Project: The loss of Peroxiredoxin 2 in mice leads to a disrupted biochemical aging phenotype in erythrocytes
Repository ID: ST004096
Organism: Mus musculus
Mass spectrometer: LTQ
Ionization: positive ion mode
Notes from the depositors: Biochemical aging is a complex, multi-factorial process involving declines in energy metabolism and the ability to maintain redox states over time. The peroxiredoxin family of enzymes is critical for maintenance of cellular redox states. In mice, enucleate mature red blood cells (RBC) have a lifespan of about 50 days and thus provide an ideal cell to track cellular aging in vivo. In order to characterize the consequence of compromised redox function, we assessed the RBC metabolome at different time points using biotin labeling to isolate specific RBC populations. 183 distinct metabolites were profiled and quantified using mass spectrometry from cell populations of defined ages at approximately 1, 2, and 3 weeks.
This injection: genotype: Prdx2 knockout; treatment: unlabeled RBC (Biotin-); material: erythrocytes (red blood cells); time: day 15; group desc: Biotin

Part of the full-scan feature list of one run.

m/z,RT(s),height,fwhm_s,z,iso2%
190.2,47,1.8e4,3,-,-
345.0,47,1.6e4,3,-,-
144.1,47,6.3e4,3,-,-
369.3,47,4.6e4,5,-,-
268.1,47,2.5e4,3,-,-
263.1,47,1.1e4,4,-,-
274.1,48,1.5e4,4,1,-
327.0,48,1.3e4,3,1,-
252.1,48,1.1e4,3,-,-
346.0,49,1.3e4,4,-,-
335.0,50,6.0e4,3,-,-
246.1,50,5.9e4,4,-,-
324.3,50,4.5e4,26,-,-
306.1,50,1.5e4,3,-,-
222.1,50,1.1e4,4,-,-
430.9,50,5.1e4,2,1,-
175.1,50,3.9e4,4,-,-
335.1,50,7.5e4,4,-,-
308.9,50,4.4e4,3,-,-
292.0,50,3.7e4,3,1,-
269.1,50,3.6e4,3,-,-
330.0,50,1.8e4,4,-,-
314.1,50,1.3e4,3,-,-
198.1,52,6.7e4,2,-,-
177.1,53,1.5e4,4,-,-
301.2,53,1.0e4,3,-,-
336.1,53,1.9e4,6,-,-
278.1,54,4.5e4,3,-,-
245.1,54,2.6e4,2,-,-
233.2,54,1.2e4,24,-,-
248.1,55,5.5e4,2,-,-
249.1,56,3.4e4,3,1,-
174.1,58,2.0e4,6,-,-
277.1,58,1.8e4,3,-,-
411.3,58,1.4e4,11,1,-
194.1,58,1.1e4,6,-,-
231.1,58,3.3e4,2,-,-
244.0,58,7.0e4,2,1,-
146.1,58,1.9e4,4,-,-
487.0,58,1.7e4,1,-,-
162.1,59,7.4e4,2,-,-
218.1,59,2.3e4,4,-,-
240.1,59,1.3e4,3,-,-
274.1,60,1.5e4,2,-,-
133.1,60,4.3e4,2,-,-
234.0,60,2.5e4,14,-,-
256.1,60,2.0e4,2,-,-
224.0,60,1.7e4,8,-,-
484.3,61,4.7e4,4,1,7
526.9,61,4.6e4,9,1,-
217.1,61,4.0e4,5,-,-
130.1,62,5.9e4,2,-,-
409.2,63,1.8e4,1,1,-
407.1,63,1.3e4,2,-,-
428.0,64,6.5e4,9,1,-
192.1,65,2.1e4,4,-,-
357.0,65,1.8e4,2,-,-
208.1,65,1.7e4,4,-,-
535.3,65,1.0e4,2,1,-
338.1,65,6.7e4,2,-,-
563.8,65,4.8e4,2,1,-
275.9,65,1.9e4,2,-,-
282.9,65,1.8e4,5,-,-
243.0,65,1.5e4,2,-,-
229.9,66,4.1e4,2,-,-
158.2,66,3.2e4,3,-,-
256.2,66,2.7e4,2,-,-
323.4,66,1.2e4,5,-,-
394.4,66,4.7e4,10,-,-
226.1,66,3.5e4,2,-,-
490.9,66,1.9e4,3,1,-
370.1,66,1.6e4,2,-,-
279.9,67,3.3e4,2,1,-
247.1,67,1.8e4,2,-,-
108.1,67,1.6e4,2,-,-
279.1,67,3.0e4,2,-,-
222.0,67,2.4e4,3,-,-
570.8,67,1.2e4,3,-,-
175.1,67,3.4e4,2,-,-
579.2,67,2.3e4,3,-,-
287.0,67,1.7e4,2,1,-
351.0,67,1.6e4,3,-,-
254.0,67,1.2e4,3,-,-
107.1,68,5.2e4,3,-,-
212.2,68,3.9e4,2,-,-
191.1,68,3.4e4,2,-,-
213.0,68,3.4e4,3,-,-
608.1,68,3.0e4,2,-,-
301.0,68,1.9e4,3,-,-
141.2,68,1.9e4,4,-,-
321.1,68,1.6e4,3,-,-
411.5,68,1.4e4,7,-,-
392.9,68,1.3e4,5,-,-
615.4,68,1.2e4,2,-,-
298.1,68,1.2e4,2,-,-
237.1,68,1.0e4,5,-,-
302.7,68,1.8e4,3,-,-
579.7,68,1.5e4,2,-,-
580.6,68,1.2e4,3,-,-
542.8,68,1.1e4,3,-,-
229.2,69,4.3e4,1,-,-
364.1,69,6.8e4,2,1,7
670.9,69,5.1e4,2,1,-
230.2,69,1.4e4,2,-,-
404.1,69,1.1e4,3,-,-
251.1,70,7.7e4,2,-,-
924.8,70,3.3e4,2,-,-
734.8,70,1.2e4,2,-,-
292.1,70,4.0e4,1,-,-
113.2,70,1.8e4,8,-,-
655.9,70,5.2e4,1,-,-
394.4,70,3.4e4,3,-,-
258.9,70,3.0e4,3,-,-
289.1,71,1.8e4,2,-,-
273.1,71,1.6e4,3,-,-
290.2,71,1.3e4,5,-,-
443.1,71,1.3e4,3,-,-
516.8,71,1.4e4,3,1,20
112.1,71,1.2e4,4,-,-
235.0,72,1.0e4,4,-,-
223.9,72,2.9e4,7,-,-
365.2,72,1.3e4,3,-,-
110.3,72,1.1e4,4,-,-
215.0,73,2.1e4,5,-,-
744.0,73,1.2e4,4,1,-
516.6,73,1.1e4,2,-,-
526.9,73,2.6e4,9,-,-
218.1,73,1.5e4,5,-,-
216.0,73,1.1e4,3,-,-
332.7,74,3.9e4,1,-,-
697.0,74,1.6e4,2,1,10
404.1,75,7.9e4,1,1,9
354.1,75,1.5e4,3,-,-
209.9,75,5.6e4,8,-,-
383.2,75,2.9e4,2,1,-
209.2,75,2.6e4,17,-,-
247.1,75,2.5e4,3,-,-
382.2,75,1.0e4,3,-,-
193.1,76,2.1e4,6,-,-
369.3,76,1.4e4,8,-,-
352.2,76,1.0e4,3,1,-
121.1,76,4.2e4,3,-,-
344.2,76,2.9e4,2,1,14
134.1,76,1.3e4,10,-,-
323.4,76,1.2e4,9,-,-
160.1,77,1.4e4,19,-,-
366.1,77,1.1e4,2,-,-
241.2,77,4.6e4,15,1,-
330.0,77,1.5e4,11,-,-
276.1,77,3.1e4,2,1,-
329.2,77,1.1e4,6,-,-
129.1,78,7.1e4,3,-,-
178.1,78,2.1e4,11,-,-
235.0,78,2.1e4,3,-,-
360.1,78,7.0e4,2,1,6
145.1,78,5.1e4,3,-,-
470.2,78,3.7e4,2,1,10
279.1,78,3.4e4,21,-,-
237.2,78,1.1e4,4,-,-
278.6,79,7.0e4,2,-,-
138.2,79,5.0e4,3,-,-
556.1,79,3.5e4,2,1,13
146.2,79,2.4e4,3,-,-
259.1,79,2.0e4,2,-,-
213.0,79,1.9e4,12,-,-
342.7,79,1.1e4,2,-,-
252.1,79,1.1e4,4,-,-
248.1,79,4.7e4,2,-,-
698.0,79,1.6e4,3,-,-
424.1,80,2.1e4,2,1,-
274.1,80,1.5e4,3,1,-
411.2,80,1.3e4,6,-,-
385.1,80,1.8e4,3,-,-
315.0,80,1.1e4,3,-,-
333.6,80,6.2e4,2,-,-
198.0,80,4.2e4,3,-,-
292.0,80,3.7e4,3,1,-
309.9,80,3.6e4,3,-,-
276.2,80,2.0e4,2,-,-
298.9,80,1.5e4,3,-,-
312.4,80,1.4e4,3,-,-
400.2,81,5.3e4,2,1,-
797.8,81,4.1e4,2,-,-
799.2,81,4.0e4,2,-,-
639.7,81,3.7e4,1,-,-
246.0,81,2.8e4,2,-,-
126.1,81,2.5e4,2,-,-
340.1,81,2.1e4,3,-,-
357.1,81,2.0e4,1,-,-
335.4,81,1.9e4,4,-,-
447.0,81,1.9e4,2,-,-
338.1,81,1.6e4,3,-,-
388.2,81,1.5e4,2,-,-
326.2,81,1.4e4,2,-,-
366.1,81,1.3e4,2,-,-
354.4,81,1.2e4,4,-,-
392.0,81,1.1e4,3,-,-
355.2,81,5.0e4,2,1,-
183.1,81,3.9e4,5,-,-
665.9,81,2.5e4,2,1,-
286.5,81,2.0e4,2,-,-
414.9,81,1.8e4,2,-,-
706.6,81,1.7e4,2,-,-
635.1,81,1.7e4,1,-,-
403.0,81,1.5e4,1,-,-
319.1,81,1.4e4,2,-,-
372.8,81,1.2e4,3,-,-
433.5,81,1.1e4,4,-,-
426.7,81,1.1e4,1,-,-
245.1,81,5.6e4,2,-,-
320.2,81,2.3e4,2,-,-
503.9,81,2.3e4,3,-,-
409.2,81,1.8e4,2,-,-
287.0,81,1.7e4,6,-,-
398.9,81,1.3e4,3,-,-
429.1,82,3.7e4,3,-,-
314.2,82,2.0e4,3,-,-
174.1,82,2.6e4,9,-,-
361.0,82,1.4e4,3,1,-
280.1,83,1.1e4,4,-,-
329.4,83,2.0e4,6,-,-
216.1,83,1.2e4,7,-,-
388.1,84,7.1e4,2,1,-
234.0,84,4.3e4,8,-,-
262.2,84,3.9e4,2,1,-
328.2,84,1.2e4,5,-,-
164.0,84,4.3e4,8,-,-
238.1,84,6.1e4,2,-,-
394.4,84,3.7e4,3,-,-
119.1,84,2.9e4,8,-,-
572.1,84,2.0e4,2,1,-
226.1,84,1.9e4,3,-,-
242.2,84,1.4e4,10,-,-
482.3,84,1.1e4,3,1,-
232.0,85,1.6e4,7,-,-
288.1,85,1.1e4,3,-,-
366.1,86,1.7e4,2,1,-
233.2,86,1.6e4,5,-,-
322.1,86,8.3e4,2,1,-
176.1,86,2.0e4,7,-,-
122.3,86,1.3e4,8,-,-
268.1,87,5.3e4,2,-,-
134.1,87,1.5e4,8,-,-
260.0,87,1.4e4,3,-,-
410.3,87,1.1e4,3,-,-
148.2,87,2.8e4,9,-,-
411.3,88,1.8e4,8,-,-
177.1,89,8.5e4,2,-,-
168.1,89,6.1e4,9,-,-
121.1,89,5.2e4,8,-,-
205.1,89,3.6e4,8,-,-
178.1,89,2.5e4,8,-,-
207.1,89,1.5e4,9,-,-
329.9,89,1.4e4,5,-,-
336.3,89,1.2e4,5,-,-
157.2,90,5.5e4,3,-,-
366.3,90,1.2e4,2,-,-
303.0,90,2.8e4,2,-,-
614.3,90,2.5e4,2,-,-
589.9,90,2.4e4,2,-,-
248.0,90,2.2e4,3,-,-
319.3,90,1.3e4,3,-,-
369.2,90,1.3e4,2,1,-
267.2,91,3.7e4,2,-,-
367.9,91,2.3e4,2,-,-
265.2,91,1.5e4,3,-,-
282.9,91,1.4e4,3,-,-
328.1,91,1.2e4,2,-,-
535.5,91,1.1e4,2,-,-
266.0,91,4.6e4,2,-,-
285.1,91,2.2e4,3,-,-
302.0,91,1.6e4,2,-,-
274.0,91,1.3e4,2,-,-
525.9,91,1.3e4,4,-,-
262.2,91,6.0e4,2,1,15
154.1,91,1.4e4,29,-,-
125.2,93,1.5e4,19,-,-
239.1,93,1.4e4,19,-,-
394.4,94,3.2e4,6,-,-
466.1,94,5.5e4,4,1,9
205.1,94,3.4e4,20,-,-
278.1,95,1.3e4,4,-,-
153.1,95,4.6e4,21,-,-
412.0,96,1.4e4,3,-,-
410.2,96,1.3e4,15,-,-
226.1,97,2.3e4,2,-,-
259.7,97,1.1e4,3,-,-
329.2,97,1.2e4,9,-,-
323.2,98,5.5e4,2,-,-
645.1,98,2.5e4,2,1,-
336.9,99,5.0e4,3,1,9
187.1,99,4.4e4,3,-,-
209.2,99,2.9e4,15,-,-
302.2,99,1.7e4,2,-,-
313.0,99,1.4e4,21,-,-
165.0,99,2.7e4,41,-,-
352.1,100,2.3e4,2,1,-
222.0,100,1.2e4,20,-,-
476.2,100,1.4e4,1,-,-
100.2,101,8.0e4,2,-,-
422.1,101,1.2e4,3,-,-
538.1,101,1.1e4,2,1,-
134.2,102,4.6e4,4,-,-
117.1,102,2.8e4,11,-,-
394.5,103,4.0e4,5,-,-
243.1,103,1.4e4,3,-,-
461.1,103,1.3e4,2,1,17
216.1,103,1.2e4,19,-,-
411.0,103,2.1e4,20,-,-
351.1,103,1.6e4,6,-,-
240.1,104,3.9e4,2,-,-
131.1,104,1.8e4,19,-,-
367.2,104,1.1e4,2,1,-
267.1,105,2.0e4,3,-,-
278.3,105,1.4e4,23,-,-
199.0,106,4.7e4,21,-,-
329.4,106,1.5e4,6,-,-
329.9,106,1.6e4,19,-,-
209.9,107,4.9e4,20,-,-
200.1,107,2.3e4,20,-,-
225.1,107,2.5e4,2,-,-
250.0,107,1.1e4,5,-,-
232.1,108,3.2e4,2,-,-
375.8,108,1.7e4,3,-,-
121.1,108,6.7e4,19,-,-
166.1,108,5.3e4,21,-,-
228.1,108,1.3e4,14,-,-
244.0,108,1.2e4,12,-,-
105.1,109,3.9e4,3,-,-
201.0,109,2.7e4,14,-,-
122.2,109,1.6e4,13,-,-
410.1,109,1.3e4,4,-,-
185.1,110,7.1e4,3,-,-
203.0,110,2.2e4,21,-,-
232.1,110,8.0e4,2,-,-
302.2,110,3.7e4,2,-,-
233.3,111,3.1e4,3,-,-
446.1,111,1.8e4,2,1,-
243.3,111,5.2e4,1,-,-
307.8,111,2.1e4,2,-,-
305.0,111,1.8e4,2,-,-
538.4,111,1.3e4,2,-,-
807.8,111,1.2e4,2,-,-
341.2,111,1.2e4,3,-,-
408.1,111,1.1e4,2,-,-
345.6,112,6.3e4,1,-,-
368.0,112,2.8e4,2,-,-
344.7,112,1.8e4,3,-,-
280.0,112,1.6e4,3,-,-
369.2,112,1.4e4,3,-,-
234.0,112,8.5e4,8,-,-
318.9,112,1.2e4,3,-,-
275.0,112,1.2e4,3,-,-
258.0,112,1.1e4,3,-,-
194.1,112,3.1e4,23,-,-
409.1,112,1.2e4,3,-,-
432.2,112,1.1e4,2,1,-
127.2,113,8.4e4,2,-,-
148.2,113,3.4e4,44,-,-
116.2,113,2.2e4,10,-,-
183.1,113,2.2e4,45,-,-
140.2,113,2.2e4,2,-,-
144.1,113,2.0e4,2,-,-
141.2,113,1.9e4,20,-,-
128.2,113,1.9e4,20,-,-
208.1,113,1.6e4,40,-,-
142.2,113,1.5e4,3,-,-
418.9,114,2.6e4,5,-,-
222.1,114,1.3e4,20,-,-
394.4,114,5.7e4,3,-,-
101.2,114,2.4e4,6,-,-
380.0,114,1.7e4,2,1,-
411.0,114,2.2e4,11,-,-
225.1,114,2.0e4,3,-,-
475.1,116,1.3e4,2,1,-
219.1,116,1.7e4,13,-,-
436.1,118,8.1e4,2,1,8
217.1,118,5.4e4,12,-,-
240.1,118,2.1e4,2,-,-
245.1,118,1.5e4,4,-,-
231.1,119,8.1e4,2,-,-
209.1,119,3.5e4,5,-,-
411.9,119,1.3e4,9,-,-
394.4,120,4.4e4,6,-,-
161.0,120,1.9e4,21,-,-
121.1,121,6.2e4,21,-,-
410.4,121,1.5e4,7,-,-
316.2,121,2.8e4,2,1,-
276.2,121,1.6e4,2,-,-
409.1,122,1.1e4,6,-,-
474.2,122,1.0e4,2,-,-
242.1,123,2.6e4,2,-,-
329.3,123,1.5e4,3,-,-
258.1,123,1.2e4,8,-,-
445.2,124,3.3e4,2,1,13
225.1,125,4.9e4,2,-,-
411.5,125,2.6e4,16,-,-
293.9,125,1.1e4,2,-,-
293.1,125,1.1e4,2,-,-
200.1,125,2.4e4,21,-,-
